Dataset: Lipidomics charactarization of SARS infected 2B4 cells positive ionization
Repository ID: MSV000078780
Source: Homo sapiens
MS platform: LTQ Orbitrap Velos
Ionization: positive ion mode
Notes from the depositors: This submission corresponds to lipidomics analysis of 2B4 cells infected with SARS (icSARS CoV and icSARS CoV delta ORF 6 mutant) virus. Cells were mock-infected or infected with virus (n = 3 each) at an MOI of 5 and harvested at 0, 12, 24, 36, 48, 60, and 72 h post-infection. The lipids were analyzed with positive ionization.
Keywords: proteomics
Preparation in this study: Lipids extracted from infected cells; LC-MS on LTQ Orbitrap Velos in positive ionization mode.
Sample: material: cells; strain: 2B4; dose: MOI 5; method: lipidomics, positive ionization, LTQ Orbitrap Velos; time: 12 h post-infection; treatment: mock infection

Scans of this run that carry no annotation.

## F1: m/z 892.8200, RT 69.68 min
Trace (below 5%) | 563.544	565.513	621.578
Minor (5-25%) | 564.530	577.546	589.571	590.561	603.557	606.586	607.577	617.591	618.599	892.812
Major (25-60%) | 578.556	579.558	591.553	604.590	605.562	619.586	875.838
Dominant (above 60% of base peak) | 592.587	593.581

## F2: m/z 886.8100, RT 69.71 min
Trace (below 5%) | 128.017	131.008	133.917	183.030	184.797	338.809	378.871	500.686	529.585	609.044	817.000	840.543
Minor (5-25%) | 95.084	131.098	181.868	240.184	289.249	319.862	605.540
Major (25-60%) | 184.072
Dominant (above 60% of base peak) | 283.016

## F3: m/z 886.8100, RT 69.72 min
Trace (below 5%) | 564.601	579.630	580.562	587.630	589.590	601.588	604.726	605.573	628.546	629.633	630.617
Minor (5-25%) | 282.986	537.579	538.563	539.565	602.633	612.596	613.549	626.644	627.559	868.838
Dominant (above 60% of base peak) | 869.841

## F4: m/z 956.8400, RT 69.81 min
Trace (below 5%) | 605.560	629.652	653.636	921.879	938.947	940.695	956.841
Minor (5-25%) | 606.582	607.585	654.593	655.571	656.620	657.581	673.541
Dominant (above 60% of base peak) | 939.866

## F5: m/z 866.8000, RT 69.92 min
Trace (below 5%) | 594.531	595.579	621.629
Minor (5-25%) | 551.587	552.582	553.560	563.551	577.552	580.568	581.563	591.561	606.597	607.585
Major (25-60%) | 564.550	565.544	578.566	849.824
Dominant (above 60% of base peak) | 566.550	567.569	579.568	592.578	593.568

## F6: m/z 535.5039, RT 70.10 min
Trace (below 5%) | 121.161	135.128
Minor (5-25%) | 137.100	141.184	155.128	163.130	219.225	225.242	237.179	255.258	269.339	279.212	295.338	299.289	475.268	479.401	517.570
Major (25-60%) | 281.136	307.344	503.127	527.095
Dominant (above 60% of base peak) | 519.155

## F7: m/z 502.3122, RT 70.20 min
Trace (below 5%) | 264.265	359.295	483.550
Minor (5-25%) | 415.271	484.404
Major (25-60%) | 361.259
Dominant (above 60% of base peak) | 485.362

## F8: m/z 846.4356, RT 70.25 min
Minor (5-25%) | 586.583	588.621	633.566	705.647	706.575	719.659	720.667	787.531	827.597	828.813
Major (25-60%) | 184.072	236.086	573.573	577.588	589.633	601.586	731.549
Dominant (above 60% of base peak) | 547.562	549.471	575.522	661.644	829.799

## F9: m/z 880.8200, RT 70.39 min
Trace (below 5%) | 634.576	635.678
Minor (5-25%) | 551.534	552.526	553.537	577.560	605.606	608.221	863.830
Major (25-60%) | 580.548	581.561
Dominant (above 60% of base peak) | 578.563	579.538	606.590	607.551

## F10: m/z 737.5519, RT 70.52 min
Minor (5-25%) | 185.069	185.956	245.266	319.291	451.355	455.260	519.309	608.401	639.408	664.656	681.557	694.353	701.809
Major (25-60%) | 184.038	601.631	613.645	702.553	719.614	720.540
Dominant (above 60% of base peak) | 263.271	475.377	663.412

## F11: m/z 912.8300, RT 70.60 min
Trace (below 5%) | 287.240	563.733	625.656	670.689
Minor (5-25%) | 283.055	565.632	566.725	580.650	608.685	626.649	627.648	628.574	629.586	630.629	650.632	651.658	653.665	656.691	894.694
Dominant (above 60% of base peak) | 652.672	895.867	912.839

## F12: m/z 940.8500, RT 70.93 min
Minor (5-25%) | 309.256	339.349	353.402	580.559	592.577	593.647	600.698	619.597	627.772	629.622	641.535	643.442	653.632	655.631	657.514	681.589	683.618	804.644	842.872
Major (25-60%) | 656.638
Dominant (above 60% of base peak) | 922.921	923.827

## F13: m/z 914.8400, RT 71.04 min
Minor (5-25%) | 283.054	289.213	341.343	556.558	566.638	567.646	580.473	593.573	602.682	607.694	608.776	627.643	632.718	641.694	652.929	653.629	654.671	658.705
Major (25-60%) | 629.580	630.674	896.863
Dominant (above 60% of base peak) | 897.895

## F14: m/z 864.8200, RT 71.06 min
Trace (below 5%) | 463.308	535.467	549.699	552.402	576.586	578.586	589.712	592.693	607.596	829.805	846.609
Minor (5-25%) | 551.583	564.560	590.600	593.671	605.596
Major (25-60%) | 563.535	577.530	579.624	847.742
Dominant (above 60% of base peak) | 565.542	591.563

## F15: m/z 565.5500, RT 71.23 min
Minor (5-25%) | 127.168	141.176	155.184	169.192	183.177	192.192	211.235	225.286	239.208	253.179	267.286	282.274	290.315	291.334	297.297	307.368	308.260	547.389	548.498
Major (25-60%) | 281.274
Dominant (above 60% of base peak) | 309.299	565.549

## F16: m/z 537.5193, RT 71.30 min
Trace (below 5%) | 99.134	125.162	151.146	229.250	283.134
Minor (5-25%) | 127.164	141.167	155.115	169.183	183.227	239.230	253.268	263.230	282.110	309.358	504.249	505.191
Major (25-60%) | 225.217	297.279	521.203
Dominant (above 60% of base peak) | 281.221	520.066

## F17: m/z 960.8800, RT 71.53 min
Minor (5-25%) | 576.512	577.543	578.605	579.571	606.525	607.629	632.582	633.582	658.606	662.742	663.691	688.675	689.717	925.922
Major (25-60%) | 604.599	605.600	659.646	686.637	687.629
Dominant (above 60% of base peak) | 660.630	661.623	943.898

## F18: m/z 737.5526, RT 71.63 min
Minor (5-25%) | 184.143	233.085	245.256	280.735	301.337	303.346	339.351	473.221	519.354	582.591	583.564	601.508	603.497	613.575	677.372	701.471
Major (25-60%) | 475.339	510.507	720.658
Dominant (above 60% of base peak) | 263.265	663.622	719.465

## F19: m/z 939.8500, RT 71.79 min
Minor (5-25%) | 591.745	592.700	626.560	627.629	629.656	635.704	651.921	655.619	666.653	679.624	682.612	683.658	685.668	921.316	921.925
Major (25-60%) | 593.640	628.604	654.688	656.513
Dominant (above 60% of base peak) | 594.596	657.659	922.917

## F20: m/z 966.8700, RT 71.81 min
Trace (below 5%) | 591.601	617.756	621.669	625.481	641.746	650.947	653.733	654.687	681.739	682.583	685.714	693.746	951.065
Minor (5-25%) | 620.702	626.492	639.639	667.708	881.671	948.817	950.464
Major (25-60%) | 619.681
Dominant (above 60% of base peak) | 949.860

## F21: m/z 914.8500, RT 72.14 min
Trace (below 5%) | 443.345	600.598	601.562	627.654	643.588	675.549	685.837	859.683	879.047
Minor (5-25%) | 283.113	593.584	602.636	628.705	629.582	630.594	631.593	632.580	654.571	879.978	896.818
Major (25-60%) | 897.898
Dominant (above 60% of base peak) | 914.847

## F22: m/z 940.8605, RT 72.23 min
Trace (below 5%) | 573.576	613.657	619.783	659.617	683.398	714.809	805.725	897.390
Minor (5-25%) | 289.325	590.768	593.618	594.599	607.638	626.664	640.770	654.689	657.753	685.669	787.815	856.875	923.587
Dominant (above 60% of base peak) | 924.791

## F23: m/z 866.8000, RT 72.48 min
Trace (below 5%) | 566.482	607.607
Minor (5-25%) | 551.533
Dominant (above 60% of base peak) | 565.547	579.571	593.598

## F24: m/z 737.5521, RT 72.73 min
Minor (5-25%) | 185.076	265.272	291.150	297.278	319.399	321.169	377.348	455.249	475.300	591.625	599.696	613.772	667.326	681.836	729.503
Major (25-60%) | 184.047	369.284	601.583	664.559	719.661
Dominant (above 60% of base peak) | 263.251	663.574

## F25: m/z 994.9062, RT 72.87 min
Trace (below 5%) | 288.252	313.267	369.448	637.583	648.964	663.726	694.808	711.044	711.769	712.759	738.784	739.736	858.703
Minor (5-25%) | 625.660	649.710	664.752	709.755	721.765	909.599	976.857
Major (25-60%) | 647.686
Dominant (above 60% of base peak) | 977.913

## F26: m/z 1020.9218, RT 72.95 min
Minor (5-25%) | 285.192	313.162	599.697	637.559	652.572	664.950	674.500	675.739	708.502	714.808	719.840	737.677	738.719	782.718	860.980	935.718	984.524	1005.762
Major (25-60%) | 673.658	721.749
Dominant (above 60% of base peak) | 663.730	1003.951

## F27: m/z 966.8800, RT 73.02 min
Minor (5-25%) | 597.588	600.587	626.678	654.802	660.716	665.073	681.728	682.682	685.579	686.823	693.663	709.651	712.621	881.616	882.531	948.975
Major (25-60%) | 598.596	683.661	684.648	710.763
Dominant (above 60% of base peak) | 621.664	949.965

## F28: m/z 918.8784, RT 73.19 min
Minor (5-25%) | 563.612	577.722	585.634	591.697	603.537	618.571	631.584	634.665	635.860	645.687	659.666	663.029	664.872	900.441	901.153
Major (25-60%) | 605.551	617.630	633.732	782.627	901.971
Dominant (above 60% of base peak) | 619.543	918.872

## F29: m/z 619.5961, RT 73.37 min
Trace (below 5%) | 261.203	265.259
Minor (5-25%) | 149.167	155.199	163.130	165.159	179.217	219.197	233.229	279.280	281.295	289.355	297.213	319.309	337.414	364.382	392.253	602.577
Major (25-60%) | 345.334	373.399
Dominant (above 60% of base peak) | 363.375	391.377

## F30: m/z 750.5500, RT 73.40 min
Trace (below 5%) | 184.031	391.112	507.459	510.387	626.698	707.635
Minor (5-25%) | 359.297	361.278	365.277	392.297	609.627
Major (25-60%) | 387.302	732.596
Dominant (above 60% of base peak) | 364.258	390.260

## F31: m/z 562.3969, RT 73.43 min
Minor (5-25%) | 166.050	207.187	246.215	295.190	313.231	352.273	399.439	439.852	516.228	526.463	546.162
Major (25-60%) | 303.175	314.134	407.359	475.505	489.357	502.337	503.313	527.483	553.207
Dominant (above 60% of base peak) | 544.501	545.510

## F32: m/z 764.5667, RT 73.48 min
Trace (below 5%) | 393.408	507.499	663.578	708.610
Minor (5-25%) | 185.076	311.351	387.344	404.363	475.445	493.488	508.407	521.531	579.458	605.627	705.538	721.683	729.720	747.575
Major (25-60%) | 184.003	378.188	746.641
Dominant (above 60% of base peak) | 623.507

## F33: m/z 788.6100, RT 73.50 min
Trace (below 5%) | 185.007	524.483	647.631	745.539	770.535	771.535
Minor (5-25%) | 729.462
Major (25-60%) | 603.573
Dominant (above 60% of base peak) | 184.000

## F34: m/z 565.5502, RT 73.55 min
Trace (below 5%) | 235.218	547.512	548.414
Minor (5-25%) | 113.137	123.157	127.092	141.060	155.157	165.202	197.207	211.092	239.162	257.209	263.281	325.346
Major (25-60%) | 169.107	183.149	253.214	281.241	291.277	297.249
Dominant (above 60% of base peak) | 309.282

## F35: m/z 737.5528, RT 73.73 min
Minor (5-25%) | 184.076	186.163	295.153	301.168	311.337	323.220	475.454	519.422	583.583	591.654	597.624	601.582	608.381	611.640	701.570	719.656	720.389
Major (25-60%) | 425.387	451.421	664.530
Dominant (above 60% of base peak) | 263.298	663.495

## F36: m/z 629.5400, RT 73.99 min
Trace (below 5%) | 159.151	173.188	175.139	189.212	201.258	203.128	229.228	267.187	273.224	395.429	555.500	573.669	611.499	612.592
Minor (5-25%) | 271.267	289.237	343.289
Major (25-60%) | 342.282	345.285
Dominant (above 60% of base peak) | 341.299

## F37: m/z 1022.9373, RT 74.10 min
Trace (below 5%) | 565.718	572.480	606.532	627.471	632.426	640.054	676.443	721.003	723.569	730.839	738.741	740.825	751.269	785.995	887.120	910.641	986.671	1004.346
Minor (5-25%) | 664.852	1005.064
Major (25-60%) | 675.694
Dominant (above 60% of base peak) | 1006.038

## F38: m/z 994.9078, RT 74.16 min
Minor (5-25%) | 598.590	600.488	625.586	628.649	650.746	656.515	682.640	709.894	710.792	711.731	713.707	714.762	721.763	737.810	738.688	740.879	909.423	910.379
Major (25-60%) | 626.644
Dominant (above 60% of base peak) | 649.692	712.675	977.797

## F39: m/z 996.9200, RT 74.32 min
Trace (below 5%) | 574.362	664.527	709.659	860.819	883.814
Minor (5-25%) | 611.679	627.551	650.775	651.699	668.058	670.351	695.683	712.428	713.639	741.710	909.523	911.854	912.705	960.858
Major (25-60%) | 649.768	978.861
Dominant (above 60% of base peak) | 980.021

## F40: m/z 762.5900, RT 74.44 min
Trace (below 5%) | 378.331	621.623	719.529
Minor (5-25%) | 185.093	186.144	577.590	744.584
Dominant (above 60% of base peak) | 184.026

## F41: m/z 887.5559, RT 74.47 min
Trace (below 5%) | 269.161	283.727	285.059	443.207	446.322	549.705	626.466	628.596	629.611	802.713	868.894	869.745
Minor (5-25%) | 341.342	601.686	602.603	603.506	630.583	645.647
Major (25-60%) | 605.580
Dominant (above 60% of base peak) | 283.027	627.651

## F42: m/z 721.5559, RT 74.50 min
Trace (below 5%) | 469.189	510.552	511.442	531.276	575.672
Minor (5-25%) | 185.109	580.575	592.633	596.491	597.557	616.912	656.173	677.529	691.286	705.163	712.362
Major (25-60%) | 661.496	703.634
Dominant (above 60% of base peak) | 184.026	595.425	606.441	704.540

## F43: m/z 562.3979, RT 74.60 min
Minor (5-25%) | 163.049	237.260	238.231	247.188	256.237	263.060	280.297	290.276	306.376	308.322	334.308	424.349	461.356	476.230	505.435	516.553	535.129	540.471	553.915
Major (25-60%) | 502.286	544.550
Dominant (above 60% of base peak) | 545.505

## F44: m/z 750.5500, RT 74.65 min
Trace (below 5%) | 184.028	266.172	359.331	578.650	626.657	663.618	707.637	715.465
Minor (5-25%) | 361.322	365.261	392.260	609.594	732.577
Major (25-60%) | 387.281
Dominant (above 60% of base peak) | 364.229	390.248

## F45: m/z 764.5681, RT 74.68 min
Minor (5-25%) | 185.117	186.100	404.218	465.557	493.414	507.885	521.497	579.626	605.653	640.785	663.545	693.693	704.701	705.619	721.695	729.633	747.568
Major (25-60%) | 184.009	378.383	746.762	764.569
Dominant (above 60% of base peak) | 623.577

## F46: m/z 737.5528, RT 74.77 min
Minor (5-25%) | 184.088	203.162	303.314	373.342	378.283	400.348	455.292	463.533	475.297	485.336	519.362	536.527	591.635	601.571	611.458	664.692	677.614	720.518	721.611
Major (25-60%) | 663.577	719.598
Dominant (above 60% of base peak) | 263.281

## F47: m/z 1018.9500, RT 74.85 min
Trace (below 5%) | 634.745	635.656	663.721	688.711	716.007	745.730
Minor (5-25%) | 603.604	606.577	607.609	632.659	633.624	689.745	690.680	691.669	716.751	933.710
Major (25-60%) | 604.575	605.543	717.736	1002.000
Dominant (above 60% of base peak) | 718.689	719.714

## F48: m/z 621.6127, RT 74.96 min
Minor (5-25%) | 169.218	211.206	257.308	267.313	281.341	291.340	325.243	337.416	364.762	507.462	565.421
Major (25-60%) | 155.166	183.200	225.245	239.290	253.295	297.281	347.413	604.531
Dominant (above 60% of base peak) | 309.329	365.424	603.544

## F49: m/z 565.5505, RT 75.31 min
Trace (below 5%) | 507.294
Minor (5-25%) | 113.134	127.114	141.062	151.168	155.112	183.158	197.088	221.163	225.161	235.259	282.305	327.385	341.409	547.413	548.337	556.576
Major (25-60%) | 239.203	281.277	291.336	297.323
Dominant (above 60% of base peak) | 309.335

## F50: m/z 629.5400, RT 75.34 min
Trace (below 5%) | 159.109	161.072	163.139	173.128	175.092	177.188	187.218	189.127	270.268	327.281	573.665	612.643
Minor (5-25%) | 267.308	271.317	289.293	343.266	555.553	611.691
Major (25-60%) | 342.270	345.318
Dominant (above 60% of base peak) | 341.277

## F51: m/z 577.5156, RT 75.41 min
Trace (below 5%) | 135.127	137.020	149.118	151.106	165.170	177.159	237.257	266.200	303.293	313.242	323.298	341.364	521.408	559.454	560.450	568.901
Minor (5-25%) | 239.197	247.232	321.238	503.578
Major (25-60%) | 265.188
Dominant (above 60% of base peak) | 577.522

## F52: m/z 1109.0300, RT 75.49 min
Trace (below 5%) | 837.112
Minor (5-25%) | 833.994
Major (25-60%) | 834.836
Dominant (above 60% of base peak) | 835.820

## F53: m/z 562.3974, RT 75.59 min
Minor (5-25%) | 216.219	255.198	264.165	280.241	320.293	388.333	404.207	433.371	435.419	439.372	447.344	459.256	477.443	485.481	502.721	518.409	535.229	541.276	547.423	553.954
Dominant (above 60% of base peak) | 544.590	545.415

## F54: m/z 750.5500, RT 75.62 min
Trace (below 5%) | 359.296	366.238	388.073	507.507	532.406	591.859	663.519	707.569
Minor (5-25%) | 361.244	365.293	392.287	609.656	626.562
Major (25-60%) | 387.260	732.546
Dominant (above 60% of base peak) | 364.229	390.244

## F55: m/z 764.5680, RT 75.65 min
Trace (below 5%) | 96.867	98.064	125.979	190.776	274.103	737.060
Minor (5-25%) | 98.931	179.086	185.075	186.076	232.236	468.269	553.059	660.663
Dominant (above 60% of base peak) | 102.127	184.072

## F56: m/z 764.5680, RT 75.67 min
Minor (5-25%) | 185.980	319.300	387.232	406.372	493.444	507.685	521.461	579.634	613.604	627.597	628.420	641.439	679.600	708.541	721.650	729.457
Major (25-60%) | 378.347	746.576	747.637
Dominant (above 60% of base peak) | 184.062	623.600	705.538

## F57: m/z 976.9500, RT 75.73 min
Minor (5-25%) | 859.588
Major (25-60%) | 354.939	419.436	551.568	563.476	565.767	579.694	619.444	657.749	663.805	674.855	675.538	689.778	692.772	703.754	713.214	719.834	734.741	790.213
Dominant (above 60% of base peak) | 591.728	691.978	959.792

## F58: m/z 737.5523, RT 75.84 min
Minor (5-25%) | 185.029	265.292	371.386	379.466	447.252	475.408	519.283	548.526	583.692	591.634	611.314	613.640	639.597	677.637	694.395	695.540	720.449
Major (25-60%) | 601.453	679.619	719.803
Dominant (above 60% of base peak) | 263.321	663.594

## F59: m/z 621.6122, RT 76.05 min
Minor (5-25%) | 141.179	155.199	169.173	184.194	253.250	257.243	263.237	267.317	281.185	565.282	604.675
Major (25-60%) | 183.143	197.207	211.268	225.240	239.262	603.551
Dominant (above 60% of base peak) | 297.294	309.377	347.426	365.426	621.605

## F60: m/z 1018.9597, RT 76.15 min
Trace (below 5%) | 606.492	635.663	661.637	718.850
Minor (5-25%) | 577.606	633.616	663.698	689.691	691.689	745.857	1002.029
Dominant (above 60% of base peak) | 605.575	717.704	719.719

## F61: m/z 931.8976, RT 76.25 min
Trace (below 5%) | 283.114	288.006	292.019	591.891	603.706	604.670	619.587	631.647	648.425	671.622	689.596	872.144	914.061	914.785
Minor (5-25%) | 579.623	632.675	649.527
Dominant (above 60% of base peak) | 287.029	647.654	675.721

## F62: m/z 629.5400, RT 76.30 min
Trace (below 5%) | 145.051	163.117	175.187	187.200	189.091	203.198	217.176	267.306	273.205	327.265	344.372	346.159	611.424	612.506
Minor (5-25%) | 271.256	289.213	343.283	345.255
Major (25-60%) | 342.341
Dominant (above 60% of base peak) | 341.282

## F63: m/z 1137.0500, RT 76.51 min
Trace (below 5%) | 864.476
Minor (5-25%) | 833.844	834.852	861.873
Major (25-60%) | 835.805
Dominant (above 60% of base peak) | 862.831	863.822
